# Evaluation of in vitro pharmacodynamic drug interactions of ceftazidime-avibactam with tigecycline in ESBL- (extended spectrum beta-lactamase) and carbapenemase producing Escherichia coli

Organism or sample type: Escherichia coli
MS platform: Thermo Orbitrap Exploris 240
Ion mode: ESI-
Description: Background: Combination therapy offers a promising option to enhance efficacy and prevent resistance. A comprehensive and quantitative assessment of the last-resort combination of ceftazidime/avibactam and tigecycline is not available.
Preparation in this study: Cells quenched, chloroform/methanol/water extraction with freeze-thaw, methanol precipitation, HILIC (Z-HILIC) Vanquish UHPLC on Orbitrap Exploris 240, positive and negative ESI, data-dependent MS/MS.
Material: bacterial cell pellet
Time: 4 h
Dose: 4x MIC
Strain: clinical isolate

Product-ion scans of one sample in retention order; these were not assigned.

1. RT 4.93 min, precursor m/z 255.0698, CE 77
BEGIN PEAKS
61.988[100]
93.483[5]
94.591[4]
105.417[4]
135.613[5]
END PEAKS

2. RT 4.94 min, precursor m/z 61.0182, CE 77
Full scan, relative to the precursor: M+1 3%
BEGIN PEAKS
61.018[100]
END PEAKS

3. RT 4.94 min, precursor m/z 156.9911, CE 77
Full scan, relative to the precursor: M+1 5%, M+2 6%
BEGIN PEAKS
59.014[100]
65.627[11]
85.580[10]
108.170[12]
126.591[11]
END PEAKS

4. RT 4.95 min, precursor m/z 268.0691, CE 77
BEGIN PEAKS
72.009[16]
153.066[73]
170.092[100]
246.126[17]
END PEAKS

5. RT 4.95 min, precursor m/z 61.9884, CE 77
BEGIN PEAKS
45.994[6]
61.989[100]
END PEAKS

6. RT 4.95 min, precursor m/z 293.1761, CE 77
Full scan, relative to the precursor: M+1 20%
BEGIN PEAKS
71.014[6]
192.117[8]
220.147[46]
221.155[100]
236.106[51]
END PEAKS

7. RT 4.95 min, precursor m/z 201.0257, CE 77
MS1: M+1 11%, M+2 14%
BEGIN PEAKS
59.014[100]
157.036[6]
201.026[8]
END PEAKS

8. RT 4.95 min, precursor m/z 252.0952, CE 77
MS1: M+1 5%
BEGIN PEAKS
63.977[4]
72.009[13]
97.014[5]
153.066[42]
160.951[5]
170.092[100]
188.022[4]
END PEAKS

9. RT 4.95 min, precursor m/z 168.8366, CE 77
BEGIN PEAKS
72.009[41]
96.073[8]
108.072[10]
110.943[5]
152.062[100]
168.836[35]
END PEAKS

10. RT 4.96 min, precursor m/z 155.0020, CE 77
BEGIN PEAKS
76.027[90]
84.118[100]
116.140[83]
END PEAKS

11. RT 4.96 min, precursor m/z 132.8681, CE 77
BEGIN PEAKS
51.275[2]
53.129[2]
70.820[2]
88.172[2]
111.511[2]
132.868[100]
END PEAKS

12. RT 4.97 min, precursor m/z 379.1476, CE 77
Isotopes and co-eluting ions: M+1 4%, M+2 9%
BEGIN PEAKS
72.009[13]
153.066[53]
170.092[100]
365.735[6]
END PEAKS

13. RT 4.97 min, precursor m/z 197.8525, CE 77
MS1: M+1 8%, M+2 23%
BEGIN PEAKS
47.520[7]
61.988[100]
64.918[7]
73.265[6]
185.016[6]
END PEAKS

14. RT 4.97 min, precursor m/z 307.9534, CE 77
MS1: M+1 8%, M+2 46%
BEGIN PEAKS
72.009[100]
153.065[49]
170.092[89]
173.895[29]
220.070[19]
269.980[29]
271.978[60]
END PEAKS

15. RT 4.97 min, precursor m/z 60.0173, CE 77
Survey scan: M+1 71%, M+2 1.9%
BEGIN PEAKS
60.017[100]
END PEAKS

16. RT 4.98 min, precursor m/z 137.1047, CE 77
BEGIN PEAKS
46.002[1]
90.096[1]
137.105[100]
END PEAKS

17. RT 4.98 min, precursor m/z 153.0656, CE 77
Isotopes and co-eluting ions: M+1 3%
BEGIN PEAKS
40.019[13]
109.075[100]
147.891[12]
148.133[13]
153.066[69]
END PEAKS

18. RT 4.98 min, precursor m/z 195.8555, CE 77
BEGIN PEAKS
59.073[6]
61.988[100]
111.566[6]
137.395[7]
180.588[6]
END PEAKS

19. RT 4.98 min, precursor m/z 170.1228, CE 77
BEGIN PEAKS
72.009[43]
97.076[8]
109.076[12]
153.066[100]
END PEAKS

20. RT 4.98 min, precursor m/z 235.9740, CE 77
BEGIN PEAKS
51.444[11]
52.103[12]
59.014[100]
74.545[11]
114.321[10]
138.185[10]
177.514[11]
192.117[16]
END PEAKS

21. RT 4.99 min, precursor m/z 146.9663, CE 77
BEGIN PEAKS
61.988[100]
END PEAKS

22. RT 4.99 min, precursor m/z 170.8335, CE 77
BEGIN PEAKS
72.009[13]
73.013[25]
97.076[5]
110.079[5]
153.066[17]
154.069[100]
170.834[59]
END PEAKS

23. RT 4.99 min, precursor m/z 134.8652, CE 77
BEGIN PEAKS
124.165[2]
126.014[2]
134.866[100]
END PEAKS

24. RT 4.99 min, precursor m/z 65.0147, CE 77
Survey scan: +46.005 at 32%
BEGIN PEAKS
65.015[100]
END PEAKS

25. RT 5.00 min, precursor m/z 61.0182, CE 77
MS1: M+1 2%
BEGIN PEAKS
61.018[100]
END PEAKS

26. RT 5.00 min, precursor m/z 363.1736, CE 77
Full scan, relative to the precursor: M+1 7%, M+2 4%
BEGIN PEAKS
72.009[10]
153.066[52]
170.092[100]
END PEAKS

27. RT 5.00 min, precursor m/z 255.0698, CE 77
BEGIN PEAKS
61.988[100]
END PEAKS

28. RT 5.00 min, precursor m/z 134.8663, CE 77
BEGIN PEAKS
40.064[2]
60.936[2]
99.926[4]
134.866[100]
END PEAKS

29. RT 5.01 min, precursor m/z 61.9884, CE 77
BEGIN PEAKS
45.994[6]
61.989[100]
END PEAKS

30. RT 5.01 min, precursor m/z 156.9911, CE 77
BEGIN PEAKS
59.014[100]
61.945[9]
END PEAKS

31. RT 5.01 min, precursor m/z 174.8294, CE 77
BEGIN PEAKS
46.113[21]
49.455[21]
54.571[20]
61.281[24]
61.643[21]
72.986[23]
79.675[21]
117.520[20]
174.829[100]
END PEAKS

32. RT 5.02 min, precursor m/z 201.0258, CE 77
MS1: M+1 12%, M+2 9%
BEGIN PEAKS
59.014[100]
157.036[7]
END PEAKS

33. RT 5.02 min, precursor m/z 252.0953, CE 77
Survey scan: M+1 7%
BEGIN PEAKS
72.009[17]
97.107[5]
153.065[56]
170.092[100]
END PEAKS

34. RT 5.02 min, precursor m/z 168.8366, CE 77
BEGIN PEAKS
72.009[40]
93.096[5]
96.072[8]
108.072[11]
152.062[100]
168.836[35]
END PEAKS

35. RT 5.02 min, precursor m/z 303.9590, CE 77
BEGIN PEAKS
72.009[93]
153.066[63]
169.900[35]
170.093[94]
231.878[22]
267.984[100]
END PEAKS

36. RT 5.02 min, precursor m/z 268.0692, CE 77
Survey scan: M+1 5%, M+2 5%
BEGIN PEAKS
120.009[16]
153.066[42]
170.093[100]
END PEAKS

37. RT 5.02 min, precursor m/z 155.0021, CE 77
BEGIN PEAKS
71.233[96]
98.292[100]
106.737[98]
109.578[96]
END PEAKS

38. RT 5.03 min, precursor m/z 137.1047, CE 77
BEGIN PEAKS
46.002[1]
90.096[1]
137.105[100]
END PEAKS

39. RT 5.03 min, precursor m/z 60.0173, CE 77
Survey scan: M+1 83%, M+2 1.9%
BEGIN PEAKS
60.017[100]
END PEAKS

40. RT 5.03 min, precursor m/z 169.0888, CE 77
BEGIN PEAKS
72.009[46]
108.072[12]
152.062[100]
153.066[8]
169.089[64]
END PEAKS

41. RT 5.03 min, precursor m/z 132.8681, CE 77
BEGIN PEAKS
58.323[2]
59.524[2]
65.406[2]
79.545[2]
132.868[100]
END PEAKS

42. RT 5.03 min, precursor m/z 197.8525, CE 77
BEGIN PEAKS
45.994[6]
51.020[4]
61.989[100]
64.082[4]
END PEAKS

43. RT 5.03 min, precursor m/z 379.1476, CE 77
BEGIN PEAKS
52.128[9]
67.350[8]
88.351[9]
153.065[55]
170.092[100]
255.376[9]
365.021[10]
END PEAKS

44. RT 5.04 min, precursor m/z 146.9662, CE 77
BEGIN PEAKS
45.994[4]
61.989[100]
END PEAKS

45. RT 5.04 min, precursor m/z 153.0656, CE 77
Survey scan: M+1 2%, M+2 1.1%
BEGIN PEAKS
41.998[23]
94.943[23]
109.076[100]
153.066[77]
END PEAKS

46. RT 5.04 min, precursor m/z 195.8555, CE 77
BEGIN PEAKS
55.590[5]
61.988[100]
72.703[6]
93.574[5]
151.666[6]
184.547[5]
187.642[5]
END PEAKS

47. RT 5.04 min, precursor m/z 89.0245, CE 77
BEGIN PEAKS
43.019[41]
89.025[100]
END PEAKS

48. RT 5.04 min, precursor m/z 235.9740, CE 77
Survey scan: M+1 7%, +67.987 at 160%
BEGIN PEAKS
59.014[100]
80.883[10]
106.088[11]
192.116[17]
END PEAKS

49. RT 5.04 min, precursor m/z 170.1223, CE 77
BEGIN PEAKS
72.009[43]
97.076[8]
109.076[10]
153.066[100]
END PEAKS

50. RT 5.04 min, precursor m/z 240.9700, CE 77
BEGIN PEAKS
59.014[100]
83.031[18]
102.237[14]
102.826[12]
125.714[13]
END PEAKS

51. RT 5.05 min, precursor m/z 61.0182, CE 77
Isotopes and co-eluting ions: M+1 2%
BEGIN PEAKS
61.018[100]
END PEAKS
